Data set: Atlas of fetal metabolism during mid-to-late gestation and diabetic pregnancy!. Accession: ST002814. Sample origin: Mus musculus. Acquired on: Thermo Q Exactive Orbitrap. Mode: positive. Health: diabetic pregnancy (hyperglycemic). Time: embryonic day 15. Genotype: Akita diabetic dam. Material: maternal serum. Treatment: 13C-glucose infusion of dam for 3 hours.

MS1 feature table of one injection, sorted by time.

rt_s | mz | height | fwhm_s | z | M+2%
1023 | 506.7945 | 3.8e5 | 16 | - | -
1023 | 644.7062 | 3.0e5 | 16 | - | -
1023 | 544.7505 | 2.3e5 | 16 | - | -
1023 | 446.7922 | 1.9e5 | 13 | - | -
1023 | 608.7485 | 1.9e5 | 13 | - | -
1023 | 384.7920 | 1.7e5 | 13 | - | -
1023 | 706.7061 | 1.6e5 | 10 | - | -
1023 | 222.9009 | 1.5e5 | 19 | - | -
1023 | 728.6880 | 1.4e5 | 13 | - | -
1023 | 94.9051 | 1.3e5 | 23 | - | -
1023 | 340.8024 | 1.2e5 | 13 | - | -
1023 | 646.7046 | 1.2e5 | 13 | - | -
1023 | 164.8970 | 1.1e5 | 19 | - | -
1023 | 420.7500 | 1.1e5 | 13 | - | -
1023 | 508.7925 | 1.1e5 | 13 | - | -
1023 | 482.7505 | 1.1e5 | 16 | - | -
1023 | 630.7309 | 9.3e4 | 13 | - | -
1023 | 746.6599 | 9.1e4 | 13 | - | -
1023 | 302.8083 | 8.3e4 | 13 | - | -
1023 | 94.9390 | 8.2e4 | 13 | - | -
1023 | 708.7047 | 8.1e4 | 13 | - | -
1023 | 546.7485 | 7.6e4 | 16 | - | -
1023 | 220.8632 | 6.6e4 | 16 | - | -
1023 | 582.7058 | 6.5e4 | 13 | - | -
1023 | 94.9535 | 6.2e4 | 23 | - | -
1023 | 808.6605 | 5.3e4 | 13 | - | -
1023 | 666.6886 | 5.2e4 | 13 | - | -
1023 | 928.5989 | 5.1e4 | 16 | - | -
1023 | 682.6614 | 4.9e4 | 13 | - | -
1023 | 520.7055 | 4.7e4 | 13 | - | -
1023 | 162.8443 | 3.7e4 | 13 | - | -
1023 | 81.9881 | 3.6e4 | 23 | - | -
1023 | 162.8760 | 3.3e4 | 16 | - | -
1023 | 476.7152 | 2.2e4 | 13 | - | -
1026 | 354.7782 | 3.1e5 | 16 | - | -
1026 | 79.9901 | 3.1e5 | 23 | - | -
1026 | 660.6800 | 3.0e5 | 16 | 1 | 50
1026 | 176.8488 | 2.8e5 | 16 | - | -
1026 | 560.7241 | 2.7e5 | 13 | 1 | 36
1026 | 462.7661 | 2.6e5 | 16 | - | -
